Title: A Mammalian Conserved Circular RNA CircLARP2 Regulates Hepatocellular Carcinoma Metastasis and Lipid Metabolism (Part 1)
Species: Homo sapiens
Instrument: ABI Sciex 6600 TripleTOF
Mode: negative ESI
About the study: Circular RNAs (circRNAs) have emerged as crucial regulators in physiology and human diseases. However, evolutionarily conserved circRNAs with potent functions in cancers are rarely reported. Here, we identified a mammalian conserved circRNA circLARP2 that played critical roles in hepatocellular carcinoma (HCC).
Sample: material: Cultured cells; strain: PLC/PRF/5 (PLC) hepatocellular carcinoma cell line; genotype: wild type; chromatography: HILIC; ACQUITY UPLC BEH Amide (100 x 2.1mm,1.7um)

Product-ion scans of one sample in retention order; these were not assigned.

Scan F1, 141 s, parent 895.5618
mz,intensity
61.994,11
255.237,11
357.277,11
744.550,11
790.508,22
790.523,22
790.547,43
790.575,11
794.543,43
794.578,64
794.606,22
795.565,11
818.549,11
819.546,11
820.581,84
821.583,100
822.598,22
832.583,11
868.594,11
895.574,22

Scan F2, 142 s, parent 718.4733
mz,intensity
227.197,25
253.219,62
254.221,49
255.233,37
255.240,12
256.233,25
281.246,49
282.246,12
283.246,12
283.262,12
301.211,25
327.227,12
480.308,12
659.377,12
701.349,12
701.497,12
718.469,100

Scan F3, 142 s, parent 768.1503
mz,intensity
279.230,12
281.249,9
283.239,8
305.243,10
327.232,35
436.277,6
746.510,100
747.513,7

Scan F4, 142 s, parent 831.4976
mz,intensity
61.989,7
267.239,4
268.233,3
281.244,8
282.253,3
327.229,4
745.543,3
746.476,4
749.500,3
749.527,5
751.394,3
756.560,11
756.599,7
757.566,100
758.560,7
768.546,7
770.558,5
771.549,7
772.552,3
782.551,10
831.488,54

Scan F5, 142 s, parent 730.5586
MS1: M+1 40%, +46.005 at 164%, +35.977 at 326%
mz,intensity
253.221,3
255.231,12
267.237,11
281.246,23
282.253,3
303.229,93
304.240,3
436.277,15
722.505,100
723.521,10

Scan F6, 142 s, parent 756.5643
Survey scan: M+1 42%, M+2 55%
mz,intensity
241.210,5
253.219,14
255.231,21
267.232,45
279.235,5
281.253,96
282.249,5
282.258,8
283.262,5
293.244,8
295.261,5
303.231,8
307.272,5
448.298,5
474.292,5
480.302,5
492.316,8
492.337,5
506.319,5
722.516,51
723.506,5
730.557,100
731.548,8
754.151,5

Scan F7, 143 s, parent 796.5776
mz,intensity
281.246,38
307.260,4
506.319,4
744.546,6
770.573,100
771.553,9
796.575,10

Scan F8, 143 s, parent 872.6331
mz,intensity
87.007,12
141.017,6
253.216,4
267.239,4
281.239,8
281.249,10
309.288,4
744.558,4
746.549,4
748.508,6
748.558,4
756.576,56
757.550,4
770.562,10
770.604,4
771.576,4
790.511,6
796.591,4
798.595,100
799.576,8
830.520,8
830.560,13
830.613,14
831.456,6
831.512,4

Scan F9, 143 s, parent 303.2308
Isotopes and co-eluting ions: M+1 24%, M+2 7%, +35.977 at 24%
mz,intensity
74.025,100

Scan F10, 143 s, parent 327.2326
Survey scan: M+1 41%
mz,intensity
59.011,100
165.056,100

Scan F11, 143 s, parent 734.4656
mz,intensity
171.107,5
253.225,7
279.224,5
281.249,36
282.249,5
301.221,10
303.239,7
307.260,5
462.302,7
660.409,12
660.438,5
660.489,7
726.537,100
727.507,7
727.537,10

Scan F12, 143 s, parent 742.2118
mz,intensity
253.219,65
255.233,11
279.231,30
281.246,100
303.234,7
478.281,3
736.486,17
736.509,4
736.516,8

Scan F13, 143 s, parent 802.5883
mz,intensity
253.212,5
267.230,5
281.249,17
728.553,100
729.555,5
742.516,19
756.549,32

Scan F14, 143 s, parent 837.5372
mz,intensity
253.212,5
255.231,5
279.228,8
281.249,14
281.263,5
327.234,8
492.334,8
728.549,100
729.551,8
742.523,11
742.573,5
752.531,5
756.553,28
756.580,11
757.570,5
763.526,5
764.505,11
764.555,5
802.583,17
802.635,8
837.532,5

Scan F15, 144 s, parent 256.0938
mz,intensity
124.052,100

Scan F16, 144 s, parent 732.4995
mz,intensity
59.012,9
78.962,27
110.989,9
192.989,9
195.007,18
242.215,9
253.219,18
254.217,9
255.242,36
256.226,9
257.246,9
267.244,18
268.244,18
269.214,9
269.248,45
281.254,100
282.254,18
283.239,18
283.248,27
283.260,18
323.117,9
327.242,36
377.210,9
391.226,18
405.249,18
417.230,9
419.239,9
421.229,9
422.265,9
433.233,9
451.242,27
645.445,18
715.444,18
715.485,45
715.497,27
732.499,92

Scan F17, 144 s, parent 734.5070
mz,intensity
78.955,14
203.175,14
253.210,14
255.233,29
256.224,14
256.237,29
269.244,29
269.251,14
281.244,29
282.244,43
283.227,14
301.216,58
303.226,29
327.237,43
327.247,14
329.238,29
375.223,14
391.212,14
422.257,14
436.268,29
450.288,14
477.240,14
645.455,14
647.470,14
660.399,43
660.435,43
660.510,14
661.417,29
672.460,14
674.418,14
715.489,29
732.457,29
732.499,57
732.529,100
732.556,81
732.598,57

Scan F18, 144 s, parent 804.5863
mz,intensity
255.228,4
267.232,4
281.251,8
716.538,7
730.549,100
731.537,8
731.571,10
744.546,22
790.524,8
794.574,4
804.575,10

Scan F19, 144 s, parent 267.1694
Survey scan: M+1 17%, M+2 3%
mz,intensity
59.015,100
59.021,40
89.022,20
108.054,20

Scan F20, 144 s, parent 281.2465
mz,intensity
135.028,14
281.244,100

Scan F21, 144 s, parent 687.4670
mz,intensity
168.037,40
168.048,20
227.198,20
253.212,80
255.233,100
268.230,40
281.240,60
281.265,20
303.231,20
423.236,20

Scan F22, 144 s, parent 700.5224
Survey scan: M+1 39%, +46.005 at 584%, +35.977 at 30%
mz,intensity
253.214,23
254.217,3
255.231,6
281.247,52
418.270,3
436.277,3
436.304,2
464.302,2
687.541,6
688.485,2
700.520,100

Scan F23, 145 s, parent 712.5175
mz,intensity
253.208,13
254.213,4
255.229,6
255.242,4
267.237,7
279.228,6
281.247,44
282.258,4
436.289,6
464.314,4
700.523,100
701.524,13
712.523,18

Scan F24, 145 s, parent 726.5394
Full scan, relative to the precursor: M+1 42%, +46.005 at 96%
mz,intensity
253.214,5
267.233,2
279.231,5
281.244,44
282.251,2
305.241,2
307.265,3
444.282,2
462.297,8
700.512,13
712.516,6
726.537,100

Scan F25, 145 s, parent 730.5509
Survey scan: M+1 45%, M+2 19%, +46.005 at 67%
mz,intensity
227.200,2
241.217,5
253.212,6
255.231,19
267.230,25
269.246,2
281.244,42
282.249,4
283.253,1
462.300,2
466.290,1
466.327,2
480.290,1
480.315,1
492.325,1
700.494,2
700.516,1
726.526,33
727.556,4
730.546,100

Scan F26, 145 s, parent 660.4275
mz,intensity
152.995,17
171.096,17
197.114,17
227.200,51
227.212,34
241.219,17
253.214,34
254.213,17
255.226,34
255.240,17
281.244,51
283.258,17
377.210,17
389.203,17
390.218,17
391.218,91
396.175,17
409.227,17
506.310,17
645.416,34
645.449,100
660.421,68

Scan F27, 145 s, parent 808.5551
mz,intensity
61.987,5
253.212,4
255.231,5
281.251,4
283.244,7
301.214,9
303.239,4
327.224,29
328.227,4
329.261,4
688.489,25
688.544,12
688.566,5
740.523,15
762.509,100
763.503,9

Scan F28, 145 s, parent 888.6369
mz,intensity
61.988,10
129.051,39
255.233,10
303.229,10
305.253,10
327.240,19
688.485,39
688.525,39
689.514,10
716.501,19
716.531,19
726.545,19
734.516,10
734.573,29
740.481,19
740.496,19
740.542,10
744.539,19
744.566,19
756.546,10
758.572,39
758.592,10
762.509,100
762.579,10
763.441,10
763.487,19
808.446,19
808.534,29
808.574,29

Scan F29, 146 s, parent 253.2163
mz,intensity
171.135,100

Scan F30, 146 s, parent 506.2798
mz,intensity
44.997,4
56.985,4
140.012,4
196.035,4
224.074,7
242.079,4
253.212,11
281.251,100
282.242,4
282.256,4
309.283,4
478.269,4
478.303,4
